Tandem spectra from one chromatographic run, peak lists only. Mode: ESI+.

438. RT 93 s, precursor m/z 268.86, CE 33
>30%: m/z 135.03, 136.98, 251.15
10-30%: m/z 133.14, 134.09, 136.14, 250.05
<10%: m/z 132.09, 222.04, 223.06, 233.25, 236.05, 252.15, 253.10

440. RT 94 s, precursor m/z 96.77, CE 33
>30%: m/z 96.91
<10%: m/z 68.94

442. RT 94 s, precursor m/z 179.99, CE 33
>30%: m/z 162.88
10-30%: m/z 133.06
<10%: m/z 132.04, 134.06, 146.93, 147.96, 161.07

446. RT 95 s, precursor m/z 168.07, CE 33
>30%: m/z 151.01

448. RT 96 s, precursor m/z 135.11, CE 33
>30%: m/z 88.97
<10%: m/z 134.99

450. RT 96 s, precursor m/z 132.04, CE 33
>30%: m/z 85.92, 131.99
<10%: m/z 112.99, 114.07

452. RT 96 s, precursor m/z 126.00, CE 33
>30%: m/z 108.92
10-30%: m/z 125.86

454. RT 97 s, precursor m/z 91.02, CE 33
>30%: m/z 90.91
<10%: m/z 61.93, 72.00

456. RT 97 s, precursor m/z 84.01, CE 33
>30%: m/z 83.88
<10%: m/z 82.99

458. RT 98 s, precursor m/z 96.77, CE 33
>30%: m/z 96.85
<10%: m/z 68.95, 78.93

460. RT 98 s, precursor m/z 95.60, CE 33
>30%: m/z 95.79
<10%: m/z 51.95, 75.00, 77.94

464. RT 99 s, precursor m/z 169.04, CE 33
>30%: m/z 151.94
10-30%: m/z 123.02
<10%: m/z 141.16, 151.28

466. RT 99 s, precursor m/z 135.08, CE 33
>30%: m/z 88.96
<10%: m/z 134.96

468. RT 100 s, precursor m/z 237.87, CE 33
>30%: m/z 185.19, 213.12
10-30%: m/z 71.85, 147.16, 214.25
<10%: m/z 83.90, 129.03, 129.91, 186.22, 219.07, 219.97, 226.09, 228.76

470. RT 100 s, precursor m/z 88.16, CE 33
>30%: m/z 87.96
<10%: m/z 70.93

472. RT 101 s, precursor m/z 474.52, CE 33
>30%: m/z 262.22
10-30%: m/z 147.15, 226.27, 244.11, 245.13, 263.35, 328.24, 375.30, 456.40
<10%: m/z 209.11, 213.15, 227.16, 439.35, 457.38

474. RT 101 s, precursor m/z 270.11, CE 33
>30%: m/z 252.97
<10%: m/z 251.31

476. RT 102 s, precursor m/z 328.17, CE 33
>30%: m/z 148.91, 292.92
10-30%: m/z 130.90, 311.02
<10%: m/z 166.05, 292.12, 309.57, 310.40

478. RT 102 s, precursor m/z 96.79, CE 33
>30%: m/z 96.88
<10%: m/z 55.03, 68.91

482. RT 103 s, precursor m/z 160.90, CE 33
>30%: m/z 87.95, 144.05
10-30%: m/z 107.05, 142.96, 160.95
<10%: m/z 87.02, 105.99, 117.91, 127.97, 129.03, 130.01, 132.01, 133.03, 141.98

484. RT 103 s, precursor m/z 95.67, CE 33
>30%: m/z 94.91, 95.82

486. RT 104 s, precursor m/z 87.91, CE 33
>30%: m/z 87.97
<10%: m/z 71.06

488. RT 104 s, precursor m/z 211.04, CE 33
>30%: m/z 177.85, 192.96
10-30%: m/z 88.00, 174.92, 192.33
<10%: m/z 149.08, 163.96, 174.18, 178.91, 194.08, 195.67

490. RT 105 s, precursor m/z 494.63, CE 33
>30%: m/z 226.16, 392.91, 398.52, 425.09, 430.72, 431.43, 436.69, 437.35, 480.44
10-30%: m/z 244.31, 399.34, 481.08, 482.36, 483.00

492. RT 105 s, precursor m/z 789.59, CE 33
>30%: m/z 706.64, 732.61, 733.69
10-30%: m/z 627.54, 707.63, 746.56
<10%: m/z 267.26, 285.10, 391.55, 628.49, 747.67, 758.54, 771.73, 772.72

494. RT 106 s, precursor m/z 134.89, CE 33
>30%: m/z 88.91
10-30%: m/z 135.18

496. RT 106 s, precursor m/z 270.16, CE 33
>30%: m/z 252.98

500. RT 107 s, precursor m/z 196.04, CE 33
>30%: m/z 163.90
10-30%: m/z 162.94
<10%: m/z 177.09, 178.08, 179.03, 181.68

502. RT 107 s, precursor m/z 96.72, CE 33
>30%: m/z 96.87
<10%: m/z 54.92

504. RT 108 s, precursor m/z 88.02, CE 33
>30%: m/z 87.94
<10%: m/z 70.99

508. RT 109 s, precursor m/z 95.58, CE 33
>30%: m/z 94.86, 95.84

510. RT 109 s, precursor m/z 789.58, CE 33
>30%: m/z 706.52, 707.69, 732.57, 733.53
10-30%: m/z 627.47, 746.74
<10%: m/z 391.62, 447.46, 609.66, 628.64, 747.68, 758.50, 759.50, 771.76

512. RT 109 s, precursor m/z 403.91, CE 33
>30%: m/z 233.24, 305.20, 313.95
10-30%: m/z 162.97, 224.32, 386.25
<10%: m/z 145.00, 242.17, 307.15, 313.26, 324.75, 359.38, 385.55, 391.44

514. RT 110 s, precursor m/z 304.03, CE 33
>30%: m/z 286.89
10-30%: m/z 199.02, 286.18
<10%: m/z 111.02, 140.97, 170.91, 185.16, 220.27, 228.06, 258.07, 285.30

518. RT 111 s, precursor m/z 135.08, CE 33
>30%: m/z 88.93
10-30%: m/z 135.11

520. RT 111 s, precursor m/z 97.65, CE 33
>30%: m/z 98.02
<10%: m/z 68.98

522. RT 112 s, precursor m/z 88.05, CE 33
>30%: m/z 87.91
<10%: m/z 71.02

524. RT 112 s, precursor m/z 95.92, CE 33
>30%: m/z 95.94
<10%: m/z 67.02

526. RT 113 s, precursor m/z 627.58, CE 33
>30%: m/z 219.18, 544.43, 545.52, 570.49
10-30%: m/z 211.22, 220.22, 285.26, 571.58, 584.51
<10%: m/z 188.13, 391.41, 465.52, 596.53, 609.66

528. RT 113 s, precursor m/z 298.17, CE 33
>30%: m/z 118.92, 180.06, 280.75
10-30%: m/z 100.99, 135.94
<10%: m/z 263.13, 265.98, 279.39, 280.01

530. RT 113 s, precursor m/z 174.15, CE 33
>30%: m/z 127.13, 128.06
10-30%: m/z 126.31
<10%: m/z 156.12, 157.12

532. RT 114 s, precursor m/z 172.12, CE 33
>30%: m/z 125.01, 126.00, 126.96
<10%: m/z 123.92, 154.04, 154.90, 156.04

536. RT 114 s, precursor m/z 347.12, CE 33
>30%: m/z 173.05, 174.11
<10%: m/z 127.11, 128.00, 171.96, 175.13

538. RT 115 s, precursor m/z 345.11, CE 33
>30%: m/z 171.04, 172.08, 173.02, 174.08
<10%: m/z 125.09, 126.11, 127.04, 128.08, 182.02

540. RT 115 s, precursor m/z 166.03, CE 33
>30%: m/z 119.98
<10%: m/z 149.03

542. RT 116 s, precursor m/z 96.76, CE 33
>30%: m/z 96.94
<10%: m/z 68.91

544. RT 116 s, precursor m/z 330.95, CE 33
>30%: m/z 166.00
<10%: m/z 119.96

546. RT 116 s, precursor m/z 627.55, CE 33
>30%: m/z 219.16, 544.58, 570.51, 571.65
10-30%: m/z 220.32, 545.63, 584.49
<10%: m/z 188.22, 391.43, 447.53, 465.58, 585.50, 596.46, 609.68

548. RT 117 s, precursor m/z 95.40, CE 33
>30%: m/z 93.85
10-30%: m/z 67.10

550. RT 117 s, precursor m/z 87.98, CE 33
>30%: m/z 87.94
<10%: m/z 70.96

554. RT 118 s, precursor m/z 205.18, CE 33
>30%: m/z 186.04, 187.13, 188.04
10-30%: m/z 170.07
<10%: m/z 149.01, 169.16, 174.09

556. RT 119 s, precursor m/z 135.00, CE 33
>30%: m/z 88.88
10-30%: m/z 135.19
<10%: m/z 106.95

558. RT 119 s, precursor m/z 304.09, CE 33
>30%: m/z 286.96
10-30%: m/z 199.13, 286.33
<10%: m/z 104.98, 110.95, 121.92, 215.05, 285.42

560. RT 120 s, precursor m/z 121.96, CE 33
>30%: m/z 104.92
10-30%: m/z 121.95

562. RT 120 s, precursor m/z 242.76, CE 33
>30%: m/z 121.98
<10%: m/z 105.03, 196.07, 197.05

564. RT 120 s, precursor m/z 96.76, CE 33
>30%: m/z 96.95
10-30%: m/z 95.91

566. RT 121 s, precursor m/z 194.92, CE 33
>30%: m/z 122.03
10-30%: m/z 161.91, 162.99, 177.09
<10%: m/z 104.95, 121.42, 135.01, 147.99, 153.03, 167.18, 176.20

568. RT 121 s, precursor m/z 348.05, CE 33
>30%: m/z 169.04
10-30%: m/z 330.80
<10%: m/z 124.88, 180.05, 313.09

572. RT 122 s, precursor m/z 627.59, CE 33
>30%: m/z 219.06, 544.38, 570.47, 571.54
10-30%: m/z 220.17, 545.48, 584.44
<10%: m/z 188.02, 447.57, 465.53, 585.57, 596.59, 597.70, 609.46

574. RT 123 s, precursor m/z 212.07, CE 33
>30%: m/z 195.02
<10%: m/z 177.17, 193.28

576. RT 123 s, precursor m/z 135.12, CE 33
>30%: m/z 88.94
10-30%: m/z 135.10
<10%: m/z 116.95

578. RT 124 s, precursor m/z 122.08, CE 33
>30%: m/z 104.87, 122.00

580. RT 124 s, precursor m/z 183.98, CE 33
>30%: m/z 166.97
10-30%: m/z 123.95
<10%: m/z 165.15

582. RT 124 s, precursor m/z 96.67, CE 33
>30%: m/z 96.93
<10%: m/z 54.89, 68.93

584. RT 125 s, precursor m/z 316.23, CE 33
>30%: m/z 216.07
10-30%: m/z 176.06
<10%: m/z 159.03, 184.18, 217.11, 260.13

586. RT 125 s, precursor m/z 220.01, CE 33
>30%: m/z 89.92, 202.05
10-30%: m/z 184.11
<10%: m/z 71.91, 115.87, 174.15

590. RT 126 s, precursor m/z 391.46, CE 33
>30%: m/z 219.18
10-30%: m/z 148.97, 162.02, 220.29
<10%: m/z 163.09, 166.95, 170.07, 188.17, 201.18, 279.00, 308.35, 334.21, 373.31

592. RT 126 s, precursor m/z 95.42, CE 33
>30%: m/z 94.86

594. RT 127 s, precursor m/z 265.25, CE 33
>30%: m/z 177.06, 248.10
10-30%: m/z 114.02, 152.01, 206.09
<10%: m/z 88.98, 97.99, 114.98, 178.15, 207.22, 249.15

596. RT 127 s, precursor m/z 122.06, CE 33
>30%: m/z 104.98, 121.97

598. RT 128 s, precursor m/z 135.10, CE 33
>30%: m/z 88.92
10-30%: m/z 135.05

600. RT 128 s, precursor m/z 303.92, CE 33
>30%: m/z 287.00
10-30%: m/z 199.14, 286.34
<10%: m/z 111.01, 203.10, 285.31

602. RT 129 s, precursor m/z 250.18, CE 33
>30%: m/z 83.83
<10%: m/z 81.96

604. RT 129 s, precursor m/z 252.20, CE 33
>30%: m/z 83.98, 84.94, 235.04
<10%: m/z 81.97, 219.90, 233.11

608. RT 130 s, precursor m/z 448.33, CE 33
>30%: m/z 259.13, 284.16, 301.26, 302.17, 319.22, 406.31, 430.33
10-30%: m/z 260.22, 277.28, 407.38, 431.38
<10%: m/z 285.12, 388.27, 413.16

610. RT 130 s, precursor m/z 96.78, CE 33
>30%: m/z 96.86
<10%: m/z 54.90, 68.88

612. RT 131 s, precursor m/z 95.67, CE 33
>30%: m/z 94.93, 95.85

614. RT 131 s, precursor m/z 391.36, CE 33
>30%: m/z 219.22
10-30%: m/z 148.98, 162.05
<10%: m/z 162.99, 165.07, 167.02, 170.11, 188.07, 220.17, 279.10, 308.36, 334.35, 373.52

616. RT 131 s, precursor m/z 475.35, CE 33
>30%: m/z 242.22, 243.22, 260.08, 344.29, 457.24
10-30%: m/z 216.12, 458.41
<10%: m/z 197.04, 261.17, 327.24, 345.37, 422.34, 440.47, 441.32

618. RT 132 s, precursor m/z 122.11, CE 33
>30%: m/z 104.90, 122.01

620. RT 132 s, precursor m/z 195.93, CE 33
>30%: m/z 163.93
10-30%: m/z 162.97
<10%: m/z 177.07, 178.16, 179.06, 181.70

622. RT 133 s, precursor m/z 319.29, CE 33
>30%: m/z 277.13, 284.21, 302.25
10-30%: m/z 278.25, 301.42
<10%: m/z 285.22, 303.20

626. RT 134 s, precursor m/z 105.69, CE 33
>30%: m/z 105.93
<10%: m/z 86.87, 87.96

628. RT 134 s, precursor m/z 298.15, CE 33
>30%: m/z 280.84
<10%: m/z 118.90, 162.89

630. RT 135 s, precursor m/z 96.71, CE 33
>30%: m/z 95.93, 96.94

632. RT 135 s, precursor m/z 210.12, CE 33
>30%: m/z 192.09, 193.09
10-30%: m/z 191.06

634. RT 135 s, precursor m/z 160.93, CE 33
>30%: m/z 144.05

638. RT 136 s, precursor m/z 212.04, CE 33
>30%: m/z 193.04, 194.11
10-30%: m/z 192.09
<10%: m/z 195.17

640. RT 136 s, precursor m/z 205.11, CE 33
>30%: m/z 188.16
<10%: m/z 186.16, 187.27

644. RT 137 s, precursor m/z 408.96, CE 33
>30%: m/z 188.09, 205.07
<10%: m/z 145.96

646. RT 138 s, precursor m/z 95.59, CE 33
>30%: m/z 95.82
<10%: m/z 66.89

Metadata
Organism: Nicotiana tabacum
Material: leaf
Method: LC-MS positive ion mode, Thermo LTQ
Strain: White Burley
Title: M-CMV infected Nicotiana tabacum
Repository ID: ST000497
